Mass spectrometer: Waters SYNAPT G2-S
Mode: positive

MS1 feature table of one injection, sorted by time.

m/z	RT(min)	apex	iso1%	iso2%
759.4751	9.61	1.5e4	-	-
705.4465	9.61	1.4e4	-	-
755.4742	9.61	1.4e4	62	-
826.5182	9.61	1.4e4	-	-
786.5040	9.61	1.4e4	-	-
690.4326	9.61	1.4e4	59	-
761.4763	9.61	1.4e4	60	86
835.5271	9.61	1.3e4	-	-
702.4366	9.61	1.3e4	-	-
678.4188	9.61	1.3e4	-	-
780.4796	9.61	1.2e4	-	-
742.4694	9.61	1.2e4	-	-
825.5210	9.61	1.2e4	-	-
808.5102	9.61	1.2e4	-	-
729.4533	9.61	1.2e4	-	-
752.4789	9.61	1.1e4	57	-
794.4935	9.61	1.1e4	-	-
703.4357	9.61	1.1e4	-	-
670.4197	9.61	1.1e4	-	-
658.4118	9.61	9.9e3	-	-
795.5047	9.61	9.9e3	-	-
800.4974	9.61	9.8e3	-	-
777.4862	9.61	9.7e3	-	-
650.4064	9.61	9.4e3	-	-
719.4544	9.61	9.3e3	-	-
682.4319	9.61	9.3e3	-	-
806.5106	9.61	8.8e3	-	-
688.4207	9.61	8.4e3	-	-
654.4050	9.61	8.4e3	-	-
813.5088	9.61	8.3e3	-	-
739.0533	9.61	8.2e3	-	-
668.4255	9.61	7.7e3	-	-
738.8580	9.61	7.6e3	-	-
738.9583	9.61	7.6e3	-	-
762.9856	9.61	7.5e3	117	-
832.5196	9.61	7.3e3	-	-
723.9550	9.61	7.2e3	-	-
707.4581	9.61	7.1e3	-	-
839.5412	9.61	6.8e3	-	-
635.3998	9.61	6.6e3	-	-
762.6634	9.61	6.6e3	-	-
714.9381	9.61	6.3e3	-	-
700.0952	9.61	6.3e3	167	-
778.9900	9.61	6.3e3	-	-
847.5315	9.61	5.9e3	-	-
834.0231	9.61	5.8e3	-	-
722.9624	9.61	5.6e3	-	-
704.1085	9.61	5.5e3	-	-
690.2533	9.61	5.4e3	-	-
674.7585	9.61	5.3e3	-	-
758.8080	9.61	5.2e3	-	-
750.0690	9.61	4.9e3	-	-
724.4478	9.68	1.9e4	-	-
695.4286	9.68	1.7e4	57	-
733.4643	9.68	1.6e4	67	77
732.4622	9.68	1.5e4	-	-
739.4554	9.68	1.5e4	33	104
740.4686	9.68	1.5e4	54	-
788.4961	9.68	1.4e4	50	-
721.4449	9.68	1.4e4	-	-
712.4444	9.68	1.4e4	-	-
750.4652	9.68	1.3e4	-	-
720.4522	9.68	1.3e4	52	-
698.4325	9.68	1.3e4	-	-
686.4286	9.68	1.2e4	-	-
726.4607	9.68	1.2e4	-	-
636.3938	9.68	1.2e4	-	-
762.4698	9.68	1.2e4	-	-
717.4517	9.68	1.2e4	-	-
674.4188	9.68	1.2e4	-	-
699.4423	9.68	1.2e4	-	-
783.4818	9.68	1.2e4	-	-
774.4815	9.68	1.1e4	77	-
787.4991	9.68	1.1e4	-	-
693.4459	9.68	1.1e4	-	-
801.5057	9.68	1.1e4	68	-
818.5189	9.68	1.1e4	-	-
685.4278	9.68	1.0e4	-	-
645.3981	9.68	1.0e4	-	-
789.4944	9.68	9.8e3	88	-
653.4068	9.68	9.6e3	-	-
840.5330	9.68	9.3e3	-	-
708.9462	9.68	9.2e3	-	-
656.4068	9.68	9.1e3	-	-
691.4236	9.68	9.0e3	64	-
707.4426	9.68	9.0e3	-	-
769.4758	9.68	8.9e3	-	-
822.5167	9.68	8.8e3	-	-
719.4450	9.68	8.8e3	-	-
675.4180	9.68	8.8e3	86	-
837.5281	9.68	8.6e3	-	-
807.5063	9.68	8.4e3	-	-
733.2559	9.68	8.1e3	-	-
749.4590	9.68	8.1e3	-	-
843.5390	9.68	7.9e3	-	-
804.9997	9.68	7.8e3	123	-
662.4121	9.68	7.7e3	-	-
709.9338	9.68	7.6e3	-	-
638.3983	9.68	7.6e3	-	-
701.9378	9.68	7.0e3	-	-
762.8128	9.68	6.8e3	-	-
710.1058	9.68	6.8e3	173	-
779.6844	9.68	6.7e3	-	-
709.1135	9.68	6.7e3	-	-
693.4301	9.68	6.7e3	-	-
828.5170	9.68	6.7e3	-	-
820.5245	9.68	6.5e3	-	-
734.2831	9.68	6.5e3	-	-
170.0968	9.68	6.3e3	-	-
780.5007	9.68	6.1e3	-	-
685.7602	9.68	5.9e3	-	-
796.9992	9.68	5.8e3	-	-
729.1218	9.68	4.9e3	-	-
768.4771	9.74	1.5e4	58	76
711.4461	9.74	1.4e4	51	-
731.4553	9.74	1.3e4	71	-
764.4765	9.74	1.2e4	-	-
677.4202	9.74	1.1e4	-	-
841.5243	9.74	1.1e4	-	-
773.4808	9.74	1.1e4	-	-
661.4136	9.74	1.1e4	-	-
706.4438	9.74	1.1e4	-	-
804.5104	9.74	1.0e4	-	-
736.4518	9.74	9.3e3	-	-
829.5209	9.74	9.2e3	-	-
669.4275	9.74	9.1e3	-	-
733.4513	9.74	9.0e3	-	-
644.4021	9.74	8.7e3	-	-
607.3765	9.74	8.5e3	-	-
663.4077	9.74	8.4e3	-	-
733.0528	9.74	7.9e3	-	-
771.0794	9.74	7.7e3	-	-
657.4089	9.74	7.5e3	-	-
776.4806	9.74	7.4e3	-	-
782.9851	9.74	7.2e3	-	-
725.4677	9.74	7.1e3	-	-
740.4789	9.74	6.9e3	-	-
827.5073	9.74	6.6e3	-	-
648.4001	9.74	6.5e3	-	-
751.2949	9.74	6.5e3	-	-
750.8643	9.74	6.2e3	-	-
734.1241	9.74	5.1e3	-	-
764.9767	9.74	4.7e3	-	-
744.4731	9.82	1.5e4	-	-
715.4531	9.82	1.4e4	-	-
714.4562	9.82	1.4e4	-	-
791.4951	9.82	1.2e4	-	-
812.5041	9.82	1.1e4	-	-
690.4270	9.82	1.1e4	-	-
726.4518	9.82	1.0e4	73	-
765.4744	9.82	9.8e3	-	-
639.3953	9.82	9.7e3	-	-
676.4322	9.82	9.4e3	-	-
751.4819	9.82	8.6e3	75	-
709.6396	9.82	8.5e3	-	-
728.4507	9.82	8.4e3	-	-
828.5346	9.82	8.4e3	-	-
717.4405	9.82	7.9e3	-	-
724.0511	9.82	7.6e3	-	-
817.5245	9.82	7.5e3	-	-
849.5304	9.82	7.3e3	-	-
668.4064	9.82	7.2e3	-	-
641.3944	9.82	7.0e3	-	-
673.2436	9.82	6.8e3	-	-
767.9798	9.82	6.7e3	-	-
687.9238	9.82	6.7e3	-	-
744.6605	9.82	6.5e3	-	-
624.3850	9.82	6.4e3	-	-
747.8643	9.82	6.1e3	-	-
679.9216	9.82	6.0e3	-	-
753.6694	9.82	6.0e3	-	-
697.6338	9.82	5.6e3	-	-
682.9213	9.82	5.5e3	-	-
713.7817	9.82	5.5e3	-	-
712.1065	9.82	5.3e3	-	-
753.1389	9.82	5.1e3	-	-
697.4317	9.88	1.5e4	50	-
747.4655	9.88	1.3e4	-	-
744.4596	9.88	1.2e4	-	-
758.4820	9.88	1.1e4	-	-
688.4302	9.88	1.1e4	-	-
718.4450	9.88	1.1e4	-	-
701.4367	9.88	1.1e4	-	-
760.4755	9.88	1.1e4	-	-
679.4281	9.88	1.0e4	-	-
781.4955	9.88	9.8e3	54	-
698.4466	9.88	9.7e3	-	-
713.4591	9.88	8.8e3	-	-
812.5118	9.88	8.8e3	71	79
831.5227	9.88	8.6e3	-	-
686.9321	9.88	7.6e3	-	-
773.8816	9.88	7.6e3	-	-
730.0505	9.88	7.4e3	-	-
834.5218	9.88	7.4e3	-	-
675.4251	9.88	7.2e3	-	-
703.9425	9.88	5.9e3	91	-
727.4382	9.88	5.9e3	-	-
675.9158	9.88	5.7e3	-	-
734.6680	9.88	5.6e3	-	-
714.6049	9.88	5.5e3	-	-
